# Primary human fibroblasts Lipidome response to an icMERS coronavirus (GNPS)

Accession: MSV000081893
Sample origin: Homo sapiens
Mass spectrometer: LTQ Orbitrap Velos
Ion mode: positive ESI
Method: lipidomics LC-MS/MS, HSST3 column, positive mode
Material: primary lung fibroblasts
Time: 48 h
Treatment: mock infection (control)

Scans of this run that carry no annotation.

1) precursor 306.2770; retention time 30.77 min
> 288.2505=999
> 289.1736=828
> 248.2302=171
> 181.0558=135
> 278.3383=119
> 270.1212=103
> 179.1673=72
> 271.2363=63
> 213.2409=54
> 297.3681=53
> 79.0281=50
> 151.1231=47
> 149.1859=43
> 243.1417=40

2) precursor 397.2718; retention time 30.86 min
> 379.4478=999
> 323.3640=616
> 337.3123=223
> 151.1257=183
> 355.4014=155
> 380.3800=153
> 361.4416=152
> 335.3489=143
> 309.3450=136
> 338.3364=127
> 341.3129=120
> 165.1677=114
> 123.1209=113
> 368.4375=108

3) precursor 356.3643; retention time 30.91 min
> 286.0098=999
> 295.2996=600
> 338.3417=470
> 285.0096=448
> 287.0063=242
> 100.0758=152
> 267.9991=122
> 310.3469=113
> 296.3311=106
> 300.1672=99
> 282.3155=53
> 310.3092=45
> 266.9977=42
> 234.1582=41

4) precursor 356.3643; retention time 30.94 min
> 338.3318=999
> 295.3565=500
> 339.2917=323
> 268.0976=309
> 268.9958=267
> 310.3859=197
> 300.2488=108
> 267.0392=106
> 311.2990=101
> 296.2454=101
> 131.0898=53
> 340.1223=49
> 313.3332=36
> 244.1469=31

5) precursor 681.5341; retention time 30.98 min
> 323.2672=999
> 397.2887=513
> 663.6113=119
> 379.2872=35
> 415.3535=24
> 341.2863=22

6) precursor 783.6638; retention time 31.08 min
> 184.0732=999
> 146.9816=469
> 600.5045=323
> 578.5220=172
> 185.0764=111
> 724.4974=96
> 577.5226=55
> 599.5083=41
> 207.9978=34
> 454.7607=32
> 403.8148=28
> 319.9318=28
> 261.1602=27
> 321.0057=25

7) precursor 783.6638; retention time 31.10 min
> 724.6777=999
> 765.6146=349
> 723.6500=166
> 600.7242=159
> 747.7587=143
> 725.5824=125
> 766.5979=112
> 184.1050=99
> 654.7347=43
> 775.3743=42
> 686.7358=41
> 707.6083=38
> 610.6981=36
> 720.4410=35

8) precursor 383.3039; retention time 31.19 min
> 383.3038=999
> 323.2802=786
> 354.3998=328
> 365.2791=273
> 324.2571=166
> 341.2938=46
> 325.2021=35
> 327.1517=29
> 281.2167=22
> 257.2242=21
> 339.2479=21
> 211.2576=20
> 247.2756=19
> 338.3776=19

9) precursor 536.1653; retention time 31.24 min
> 299.0617=999
> 281.0511=555
> 149.0448=538
> 415.0364=360
> 344.9762=248
> 167.0553=160
> 359.0284=150
> 221.0841=100
> 223.0633=93
> 341.0177=72
> 239.0946=70
> 326.9650=55
> 225.0426=48
> 355.0691=26

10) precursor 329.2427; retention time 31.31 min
> 311.2950=999
> 253.0052=831
> 251.0825=418
> 255.2074=201
> 269.2180=179
> 312.2423=165
> 197.2197=152
> 273.2567=110
> 175.1223=100
> 301.3172=95
> 181.1429=94
> 283.2887=87
> 245.2124=86
> 217.1409=84

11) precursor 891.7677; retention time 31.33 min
> 607.5891=999
> 804.6510=403
> 873.7354=321
> 874.8438=184
> 846.5123=165
> 833.8119=160
> 805.5217=145
> 806.6235=140
> 867.3369=133
> 855.9904=123
> 848.5435=109
> 833.0474=85
> 815.4398=81
> 608.4414=79

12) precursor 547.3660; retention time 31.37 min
> 529.5172=999
> 530.4742=556
> 487.4716=256
> 489.3625=241
> 528.8048=181
> 515.5698=173
> 459.3340=126
> 511.0714=82
> 473.4222=63
> 503.5387=59
> 453.4271=58
> 415.5043=54
> 471.5136=50
> 347.3145=49

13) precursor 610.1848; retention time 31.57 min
> 285.0097=999
> 355.0700=998
> 221.0842=502
> 299.0618=499
> 149.0449=467
> 239.0948=339
> 281.0512=288
> 400.9848=245
> 418.9954=184
> 344.9765=163
> 167.0555=151
> 266.9992=106
> 415.0369=79
> 225.0429=76

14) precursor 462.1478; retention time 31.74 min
> 445.1195=999
> 319.2982=111
> 443.4242=47
> 405.3285=26
> 311.3836=25
> 446.0859=20
> 404.3241=20

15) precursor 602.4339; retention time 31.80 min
> 585.5184=999
> 584.4941=883
> 515.5149=754
> 542.3649=136
> 567.5424=131
> 594.0144=124
> 558.7957=107
> 544.5305=97
> 524.5153=78
> 530.7432=78
> 543.7516=78
> 539.3885=77
> 428.3533=77
> 481.9486=71

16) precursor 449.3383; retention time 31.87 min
> 431.3709=999
> 433.1311=231
> 391.4305=200
> 389.3496=130
> 432.2073=126
> 375.4643=124
> 413.4598=116
> 393.3578=79
> 333.4031=66
> 373.3816=59
> 407.4838=57
> 361.3094=45
> 345.2589=45
> 376.2807=42

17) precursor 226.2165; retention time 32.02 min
> 167.1487=999
> 166.0902=747
> 150.1913=320
> 209.1881=246
> 86.1130=220
> 141.1693=147
> 154.1972=70
> 184.2279=65
> 129.1633=48
> 142.0247=47
> 123.1543=39
> 122.0714=36
> 156.1854=35
> 185.0456=34

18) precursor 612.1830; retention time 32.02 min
> 357.0678=999
> 355.0701=620
> 356.0707=365
> 285.0099=275
> 221.0842=270
> 149.0450=243
> 287.0068=190
> 299.0619=169
> 301.0590=158
> 239.0948=157
> 417.0352=122
> 402.9828=115
> 223.0809=112
> 286.0099=109

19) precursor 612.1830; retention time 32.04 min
> 357.0988=999
> 355.0975=546
> 356.1053=359
> 595.3557=91
> 579.2030=90
> 373.1818=70
> 594.5960=69
> 283.1660=43
> 357.9120=39
> 371.2316=35
> 281.0992=32
> 221.1402=31
> 593.5135=31
> 223.1235=25

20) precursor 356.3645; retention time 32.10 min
> 338.3411=999
> 339.2938=555
> 267.9673=367
> 267.0783=229
> 269.0018=216
> 296.3406=180
> 326.3888=93
> 321.3800=88
> 297.3284=83
> 90.1137=82
> 340.2093=67
> 320.3279=59
> 286.9606=54
> 309.8889=51

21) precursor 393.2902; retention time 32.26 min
> 281.1905=999
> 375.3366=723
> 149.9973=579
> 148.9882=562
> 280.1586=554
> 151.0029=434
> 113.1378=277
> 279.1939=195
> 114.0701=172
> 376.4043=167
> 262.1636=165
> 263.2578=160
> 357.4337=102
> 167.0856=99

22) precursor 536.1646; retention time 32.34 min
> 299.0619=999
> 281.0512=563
> 149.0450=501
> 415.0366=450
> 344.9763=211
> 167.0555=158
> 359.0287=152
> 223.0634=101
> 221.0843=94
> 341.0177=83
> 239.0950=70
> 326.9654=47
> 104.1071=46
> 225.0428=35

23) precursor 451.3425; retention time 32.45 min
> 433.4907=999
> 391.3766=165
> 392.3610=135
> 419.5079=75
> 407.4284=66
> 393.3182=62
> 169.1792=61
> 405.4700=54
> 377.3918=51
> 335.3032=47
> 375.3287=45
> 395.4724=43
> 421.4228=40
> 319.2555=39

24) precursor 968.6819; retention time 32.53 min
> 227.1528=999
> 951.6516=224
> 594.2739=119
> 359.3241=52
> 531.4974=40
> 487.3987=37
> 227.9711=30
> 725.6350=23
> 950.3340=21
> 271.2049=21

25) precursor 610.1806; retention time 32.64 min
> 355.0699=999
> 285.0097=282
> 221.0842=243
> 299.0618=222
> 149.0449=160
> 239.0947=157
> 281.0512=120
> 400.9847=102
> 415.0367=97
> 418.9953=70
> 344.9766=48
> 167.0553=47
> 225.0431=28
> 266.9985=26

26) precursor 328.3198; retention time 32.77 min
> 298.3206=999
> 310.3062=869
> 311.2829=120
> 240.1399=104
> 254.3128=93
> 268.2178=81
> 212.2031=68
> 300.2977=61
> 270.3393=57
> 198.2331=48
> 226.2151=40
> 184.1751=38
> 72.0625=34
> 255.2035=31

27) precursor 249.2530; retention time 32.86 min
> 132.1575=999
> 118.1535=306
> 231.2329=101

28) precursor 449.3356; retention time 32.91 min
> 431.3716=999
> 389.4100=260
> 433.2085=248
> 432.2765=119
> 413.4966=111
> 123.1422=82
> 390.3826=74
> 393.2914=59
> 207.0837=57
> 353.1775=56
> 281.1215=46
> 319.3252=46
> 295.2252=45
> 405.1187=45

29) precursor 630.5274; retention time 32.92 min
> 518.5140=999
> 476.5189=102
> 475.4937=74
> 612.6161=35
> 519.5241=24
> 615.7192=24
> 363.3580=22

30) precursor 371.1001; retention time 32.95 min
> 285.0096=999
> 355.0697=617
> 340.3568=238
> 341.3593=93
> 266.9983=73
> 109.1011=65
> 149.0450=60
> 95.0854=58
> 299.0615=58
> 352.3955=53
> 324.3253=47
> 97.1016=41
> 298.3079=40
> 315.1920=34

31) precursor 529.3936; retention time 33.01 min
> 512.5554=999
> 511.4909=995
> 292.3000=367
> 473.4395=365
> 469.3880=251
> 447.4373=160
> 441.4439=138
> 497.4065=128
> 455.3647=120
> 453.4739=119
> 521.1384=118
> 444.3150=110
> 267.1622=96
> 399.0412=93

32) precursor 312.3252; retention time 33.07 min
> 294.2776=999
> 295.2669=315
> 240.2841=174
> 185.1957=151
> 284.3088=149
> 200.2206=109
> 242.2777=102
> 195.2112=96
> 227.1659=81
> 233.1234=71
> 112.8641=66
> 257.1912=61
> 181.1981=56
> 228.1957=52

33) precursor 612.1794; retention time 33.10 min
> 357.0675=999
> 355.0698=623
> 356.0703=399
> 221.0841=213
> 149.0448=142
> 239.0947=140
> 417.0343=138
> 299.0616=136
> 285.0096=113
> 301.0591=113
> 287.0065=91
> 223.0806=81
> 281.0510=78
> 402.9828=76

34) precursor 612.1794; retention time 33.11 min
> 357.1308=999
> 355.1212=652
> 356.1228=409
> 595.4875=105
> 579.2153=99
> 594.6243=74
> 373.1453=73
> 281.1964=44
> 221.1316=34
> 371.1412=32
> 283.1865=32
> 593.4441=26
> 223.2455=25
> 527.3989=24

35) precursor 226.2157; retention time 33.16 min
> 167.1284=999
> 208.1492=533
> 166.0618=464
> 150.1743=281
> 209.2093=111
> 141.1595=105
> 168.0418=80
> 123.1408=79
> 155.1991=72
> 192.2027=59
> 122.0630=59
> 180.0947=57
> 184.0514=52
> 164.1838=42

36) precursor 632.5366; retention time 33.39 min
> 632.5364=999
> 520.4110=165
> 477.4083=148
> 478.4128=120
> 519.4089=90
> 476.4042=69
> 364.2783=42
> 365.2826=32
> 503.4221=26
> 560.4921=22
> 363.2737=17
> 502.4184=13
> 518.4053=13
> 390.2944=13

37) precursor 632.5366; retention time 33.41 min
> 520.5391=999
> 519.5282=522
> 477.5383=155
> 518.5504=82
> 476.5056=77
> 478.5475=73
> 614.6451=37
> 364.3440=35
> 617.5896=33
> 521.5964=23
> 560.7191=22

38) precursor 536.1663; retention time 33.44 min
> 299.0619=999
> 281.0513=563
> 149.0450=473
> 415.0367=447
> 344.9764=210
> 359.0287=159
> 167.0555=158
> 221.0842=106
> 223.0635=100
> 341.0180=79
> 239.0949=60
> 225.0429=37
> 326.9658=37
> 503.1074=28

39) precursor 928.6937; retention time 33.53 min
> 227.1846=999
> 911.8654=132
> 359.3512=81
> 228.0511=53
> 271.2935=42
> 910.7382=33
> 315.2782=21

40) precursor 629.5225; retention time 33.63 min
> 517.5204=999
> 543.5594=204
> 431.4286=204
> 487.5872=79
> 611.5330=66
> 475.4982=65
> 518.5940=64
> 461.4414=56
> 364.3820=43
> 599.6935=41
> 612.5544=39
> 476.5440=24
> 500.5354=24

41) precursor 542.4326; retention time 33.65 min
> 341.3677=999
> 342.3847=640
> 340.3575=476
> 301.2913=45
> 525.4587=43
> 284.2782=41
> 423.5119=39
> 524.5142=38
> 424.4699=29
> 300.3266=23
> 283.2762=22

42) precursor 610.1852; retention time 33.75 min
> 355.0699=999
> 285.0097=285
> 221.0842=247
> 299.0618=208
> 149.0449=170
> 239.0948=159
> 281.0513=124
> 400.9846=100
> 415.0364=90
> 418.9955=75
> 167.0554=48
> 344.9764=46
> 266.9985=30
> 225.0427=28

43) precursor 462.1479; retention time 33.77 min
> 359.0281=999
> 341.0161=330
> 123.1170=319
> 109.1018=257
> 184.1690=240
> 106.8972=236
> 123.0810=233
> 388.3202=200
> 426.4345=194
> 335.2193=187
> 255.1547=186
> 444.3793=184
> 331.9076=176
> 97.0647=171

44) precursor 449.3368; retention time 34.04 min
> 431.4580=999
> 433.1561=281
> 389.4108=192
> 391.3953=140
> 432.2076=107
> 375.3581=83
> 361.2250=78
> 413.4797=76
> 403.4923=72
> 123.1521=57
> 393.4129=56
> 291.3042=44
> 259.2631=38
> 417.4464=33

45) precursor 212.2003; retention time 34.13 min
> 153.2024=999
> 152.1812=913
> 165.9810=538
> 122.1283=460
> 170.2222=420
> 124.1412=405
> 183.1962=278
> 108.1454=275
> 120.0730=176
> 94.8581=112
> 171.1320=92
> 96.1119=91
> 168.0606=87
> 128.1026=68

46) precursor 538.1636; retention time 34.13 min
> 301.0591=999
> 417.0349=962
> 299.0618=820
> 149.0450=666
> 283.0485=561
> 281.0511=453
> 300.0625=396
> 104.1072=359
> 361.0260=225
> 282.0517=224
> 505.1061=198
> 346.9745=190
> 167.0554=190
> 151.0415=158

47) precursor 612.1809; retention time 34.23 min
> 357.0676=999
> 355.0698=585
> 356.0703=383
> 221.0842=282
> 285.0095=257
> 149.0449=217
> 287.0066=214
> 299.0615=190
> 239.0945=182
> 301.0588=149
> 402.9825=136
> 417.0342=130
> 223.0808=125
> 420.9928=102

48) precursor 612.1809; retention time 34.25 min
> 357.1103=999
> 355.1111=562
> 356.1039=366
> 579.2376=105
> 595.4384=92
> 594.5872=65
> 373.0938=64
> 283.0280=55
> 281.1144=39
> 371.2068=38
> 221.0993=30
> 552.4203=25
> 282.1253=25
> 269.0835=25

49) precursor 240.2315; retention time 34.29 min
> 223.2613=999
> 180.2022=409
> 181.9713=251
> 143.0058=247
> 194.1585=217
> 152.1954=185
> 208.7856=172
> 169.0814=162
> 183.1941=143
> 204.1837=94
> 138.1362=91
> 89.0942=79
> 100.9374=67
> 212.1546=55

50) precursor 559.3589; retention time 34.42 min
> 541.4623=999
> 503.4146=888
> 542.5367=306
> 502.3747=284
> 499.3865=215
> 501.4684=179
> 447.3742=170
> 427.3470=104
> 471.5522=89
> 523.5145=88
> 531.5311=79
> 487.5095=78
> 446.5003=73
> 453.5515=69

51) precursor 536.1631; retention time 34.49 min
> 299.0620=999
> 281.0514=563
> 149.0450=460
> 415.0369=428
> 344.9767=206
> 359.0289=154
> 167.0555=147
> 221.0843=94
> 223.0637=92
> 341.0181=76
> 239.0949=60
> 326.9662=42
> 225.0429=40
> 147.0655=24

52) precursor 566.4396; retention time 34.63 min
> 548.4990=999
> 549.4741=968
> 369.3827=554
> 506.5669=308
> 481.3524=268
> 522.1877=215
> 508.3447=188
> 531.5568=180
> 311.3675=175
> 530.8594=166
> 493.4234=166
> 547.6537=159
> 507.2972=136
> 227.1990=130

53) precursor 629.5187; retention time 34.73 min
> 629.5217=999
> 517.3970=353
> 431.3363=191
> 475.3985=78
> 543.4610=75
> 487.3987=27
> 461.3346=26
> 614.4984=17
> 363.2744=15
> 500.4057=10
> 557.4791=10
> 556.4681=8
> 364.2810=8
> 388.2816=7

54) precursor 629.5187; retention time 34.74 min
> 517.4844=999
> 431.3999=204
> 543.5682=145
> 487.4923=72
> 475.4918=47
> 461.4026=43
> 364.3259=38
> 599.6871=20

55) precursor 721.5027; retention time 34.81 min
> 184.0732=999
> 185.0769=106
> 437.2068=48
> 124.9990=44
> 147.9111=37
> 465.2194=35
> 399.6757=33
> 296.0235=33
> 140.8477=32
> 394.9775=32
> 157.9762=31
> 672.3787=30
> 147.8491=30
> 311.1747=29

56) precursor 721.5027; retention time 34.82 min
> 571.5242=999
> 703.6531=796
> 184.1634=401
> 663.6631=309
> 704.6184=253
> 661.3986=242
> 606.8096=220
> 685.6051=193
> 702.6469=192
> 623.6520=187
> 437.3829=174
> 636.3896=143
> 664.7010=140
> 662.8892=132

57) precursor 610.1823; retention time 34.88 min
> 355.0699=999
> 285.0096=278
> 221.0842=250
> 299.0617=216
> 149.0448=159
> 239.0948=157
> 281.0511=121
> 415.0366=99
> 400.9849=94
> 418.9955=74
> 167.0553=52
> 344.9767=50
> 266.9988=32
> 489.0562=23

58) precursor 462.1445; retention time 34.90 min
> 359.0269=999
> 306.2038=856
> 392.2720=512
> 406.2933=494
> 341.0159=435
> 123.1177=395
> 444.3904=380
> 123.0800=339
> 288.1924=315
> 105.0280=285
> 172.0355=277
> 448.4630=276
> 286.2959=276
> 103.9217=246

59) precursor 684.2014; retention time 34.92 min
> 359.0288=999
> 341.0178=479
> 149.0450=440
> 225.0430=422
> 285.0096=393
> 221.0843=385
> 355.0701=293
> 239.0948=237
> 299.0618=213
> 167.0556=153
> 400.9854=121
> 281.0513=110
> 418.9958=91
> 324.9864=67

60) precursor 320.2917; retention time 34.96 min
> 302.1886=999
> 303.2845=336
> 109.1398=276
> 164.1376=250
> 261.2435=196
> 262.2624=168
> 263.1949=165
> 260.0435=151
> 265.1187=133
> 313.2278=119
> 194.2252=107
> 140.1319=102
> 193.1713=95
> 233.1728=93

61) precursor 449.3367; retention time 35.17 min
> 431.4561=999
> 433.1808=170
> 432.4083=142
> 361.3345=107
> 389.3812=104
> 413.4203=99
> 391.4346=92
> 375.4245=66
> 393.2737=60
> 349.3485=53
> 364.1237=47
> 390.4144=44
> 165.1506=42
> 319.3388=40

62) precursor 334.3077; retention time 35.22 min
> 316.3392=999
> 317.2431=656
> 149.1007=287
> 299.1054=202
> 171.0577=174
> 249.1876=155
> 123.0907=153
> 267.2659=152
> 169.1693=121
> 271.1265=105
> 274.1236=105
> 280.3167=101
> 167.1260=87
> 228.1468=86

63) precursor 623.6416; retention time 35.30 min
> 312.3203=999
> 605.4713=119
> 606.4327=58
> 563.5909=47
> 565.3696=47
> 615.2667=44
> 567.4142=30
> 535.4130=26

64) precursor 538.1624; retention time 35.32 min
> 301.0587=999
> 417.0345=965
> 299.0616=835
> 149.0447=687
> 283.0481=540
> 281.0509=529
> 300.0619=427
> 167.0552=242
> 282.0515=221
> 151.0413=195
> 361.0260=194
> 505.1057=185
> 346.9742=181
> 416.0350=136

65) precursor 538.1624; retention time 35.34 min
> 521.2285=999
> 505.1393=401
> 520.6051=125
> 283.0644=114
> 281.0945=81
> 282.0945=52
> 519.5491=30

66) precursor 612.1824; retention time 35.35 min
> 285.0094=999
> 357.0676=935
> 287.0065=811
> 149.0449=788
> 221.0841=644
> 355.0698=596
> 299.0618=478
> 239.0946=434
> 402.9825=403
> 286.0093=397
> 356.0702=370
> 301.0590=368
> 420.9914=288
> 223.0806=271

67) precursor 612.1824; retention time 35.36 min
> 357.1377=999
> 355.1209=532
> 356.1394=364
> 595.4897=131
> 579.2045=89
> 594.5139=79
> 373.1649=63
> 281.1151=52
> 283.2115=43
> 221.1503=37
> 577.5920=24
> 269.0078=22
> 282.1886=22
> 372.1215=21

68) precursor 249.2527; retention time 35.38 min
> 132.0923=999
> 118.0640=260
> 231.2302=115
> 176.2098=29
> 189.1448=23

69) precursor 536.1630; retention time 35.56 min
> 299.0618=999
> 281.0512=575
> 149.0449=514
> 415.0366=445
> 344.9764=210
> 359.0287=162
> 167.0555=162
> 223.0635=113
> 221.0842=111
> 341.0177=80
> 239.0947=63
> 326.9655=42
> 225.0432=39
> 147.0658=27

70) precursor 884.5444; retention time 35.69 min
> 283.2630=999
> 171.1379=987
> 227.2003=669
> 797.5040=155
> 184.0732=64
> 259.1842=35
> 665.4352=35
> 231.0294=35
> 842.8638=33
> 357.1594=32
> 472.4428=28
> 155.9695=28
> 260.0340=27

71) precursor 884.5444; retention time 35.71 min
> 283.3286=999
> 797.7212=466
> 866.7850=345
> 227.2424=285
> 867.7567=223
> 852.7437=207
> 624.5785=147
> 856.3435=136
> 826.9989=110
> 824.8828=100
> 849.7125=98
> 764.5391=95
> 551.6241=93
> 826.0022=91

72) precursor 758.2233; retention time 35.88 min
> 184.0733=999
> 299.0616=492
> 359.0285=323
> 415.0366=273
> 281.0511=273
> 355.0699=242
> 149.0448=208
> 429.0889=160
> 341.0174=155
> 221.0840=135
> 225.0427=104
> 239.0947=95
> 503.1059=69
> 167.0552=60

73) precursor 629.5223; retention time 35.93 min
> 629.5211=999
> 517.3969=415
> 431.3362=280
> 475.3986=138
> 543.4619=98
> 461.3344=41
> 363.2733=38
> 487.3994=37
> 557.4745=16
> 614.4992=14
> 500.4035=14
> 140.1068=13
> 556.4675=11
> 98.0962=10

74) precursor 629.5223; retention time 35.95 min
> 517.5015=999
> 431.5027=213
> 543.6343=161
> 475.5596=83
> 487.4976=66
> 612.6392=61
> 611.6186=56
> 461.4457=53
> 364.4337=33
> 599.7545=26

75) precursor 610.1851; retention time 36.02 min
> 356.0703=999
> 355.0698=717
> 285.0095=296
> 221.0841=276
> 149.0448=218
> 299.0618=206
> 286.0098=202
> 300.0620=161
> 239.0947=157
> 222.0845=147
> 401.9849=126
> 281.0511=113
> 416.0370=109
> 282.0515=81

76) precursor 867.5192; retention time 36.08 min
> 782.7437=999
> 849.7347=927
> 385.3636=695
> 695.7437=526
> 807.6399=178
> 541.1542=174
> 850.8136=165
> 793.6888=138
> 849.0806=137
> 809.7430=132
> 773.6635=119
> 804.3656=118
> 383.3869=102
> 482.3917=98

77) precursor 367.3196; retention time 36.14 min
> 349.3597=999
> 311.3650=114
> 350.3126=113
> 307.3308=96
> 309.2489=95
> 123.1412=77
> 191.2335=75
> 137.1499=62
> 198.1749=61
> 255.3055=52
> 279.2962=50
> 163.2079=50
> 165.2018=48
> 296.3273=46

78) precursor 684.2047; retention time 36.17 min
> 359.0285=999
> 355.0697=592
> 341.0177=481
> 429.0890=344
> 221.0841=316
> 225.0427=288
> 149.0449=278
> 285.0096=225
> 239.0947=218
> 299.0616=167
> 400.9843=106
> 281.0510=100
> 167.0554=89
> 475.0025=67

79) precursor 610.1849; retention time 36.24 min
> 355.0702=999
> 285.0098=276
> 221.0843=237
> 299.0620=220
> 149.0450=167
> 239.0950=158
> 281.0514=122
> 415.0367=104
> 400.9852=103
> 418.9958=73
> 167.0556=52
> 344.9768=50
> 266.9990=26
> 225.0431=24

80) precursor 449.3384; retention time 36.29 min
> 431.4726=999
> 433.1741=221
> 391.4238=140
> 389.2658=124
> 393.2592=86
> 432.3812=58
> 405.2593=51
> 365.4417=43
> 403.4948=34
> 319.3533=30
> 361.3274=30
> 181.1226=30
> 291.3300=30
> 390.2556=30

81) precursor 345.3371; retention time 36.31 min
> 327.3293=999
> 92.9794=672
> 271.1665=232
> 328.2719=121
> 75.0703=99
> 213.0957=96
> 329.2535=85
> 314.8919=54
> 123.0403=48
> 287.1912=41
> 163.0706=41
> 275.1533=40
> 301.3377=40
> 219.0735=40

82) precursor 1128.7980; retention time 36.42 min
> 255.2310=999
> 1112.0236=308
> 227.1302=132
> 359.3658=57
> 375.2518=54
> 381.3315=50
> 857.7604=44
> 387.3801=41
> 299.2676=33
> 734.7219=32
> 902.0055=29
> 603.5076=28
> 409.3935=26
> 970.6736=26

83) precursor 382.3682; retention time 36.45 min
> 323.3311=999
> 322.3475=989
> 298.3105=960
> 364.3606=931
> 354.3723=732
> 352.3572=536
> 109.1014=410
> 95.0854=387
> 282.3159=373
> 97.1013=329
> 156.0657=282
> 340.3566=264
> 323.2261=234
> 123.1170=221

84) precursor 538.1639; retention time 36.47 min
> 301.0589=999
> 299.0617=849
> 417.0349=802
> 149.0449=782
> 283.0484=503
> 281.0512=476
> 300.0623=368
> 167.0555=256
> 346.9745=249
> 361.0257=235
> 282.0518=219
> 151.0414=215
> 416.0363=126
> 221.0842=122

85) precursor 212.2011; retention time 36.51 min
> 194.1504=999
> 152.1711=598
> 72.0958=304
> 141.1828=207
> 180.1396=153
> 125.0484=125
> 170.1423=116
> 123.1056=104
> 136.1492=82
> 96.1200=40
> 157.9243=40
> 126.0405=39
> 179.1566=32
> 130.0054=27

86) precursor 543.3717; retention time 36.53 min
> 525.4870=999
> 526.4812=497
> 487.4118=263
> 508.5191=232
> 485.3421=214
> 507.7021=153
> 483.3226=150
> 427.4153=96
> 499.3530=95
> 411.2736=93
> 511.2335=81
> 413.3971=81
> 527.3348=80
> 455.5059=78

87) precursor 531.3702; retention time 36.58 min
> 513.5356=999
> 473.4966=469
> 475.3824=425
> 471.4227=367
> 512.7103=240
> 457.4528=228
> 496.2951=206
> 495.1711=191
> 486.4911=182
> 514.5617=169
> 221.1627=155
> 383.3511=147
> 499.5610=142
> 367.3571=132

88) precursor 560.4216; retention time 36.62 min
> 542.6710=999
> 543.5092=888
> 473.4595=690
> 500.5438=364
> 502.4797=326
> 525.3800=311
> 541.6824=278
> 503.5848=219
> 516.1049=174
> 497.4869=153
> 513.8797=140
> 483.4343=135
> 475.5031=120
> 517.4901=118

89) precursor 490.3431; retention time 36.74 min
> 472.4043=999
> 473.3305=508
> 432.4092=154
> 444.3949=150
> 403.1688=148
> 402.1647=146
> 430.3614=117
> 455.3319=111
> 371.3351=84
> 434.4718=77
> 415.3522=76
> 427.1654=72
> 454.1011=69
> 481.5364=65

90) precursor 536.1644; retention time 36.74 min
> 299.0619=999
> 281.0513=575
> 149.0449=493
> 415.0367=441
> 344.9765=204
> 359.0286=156
> 167.0555=156
> 223.0635=102
> 221.0842=100
> 341.0177=77
> 239.0949=64
> 225.0430=37
> 326.9661=37
> 503.1083=29

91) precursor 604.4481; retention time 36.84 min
> 587.5577=999
> 132.0766=918
> 586.4741=916
> 545.5112=274
> 519.3309=229
> 544.2217=187
> 572.5060=159
> 478.1727=134
> 473.4736=103
> 398.9663=96
> 530.5948=96
> 517.4369=95
> 541.5132=93
> 492.5565=91
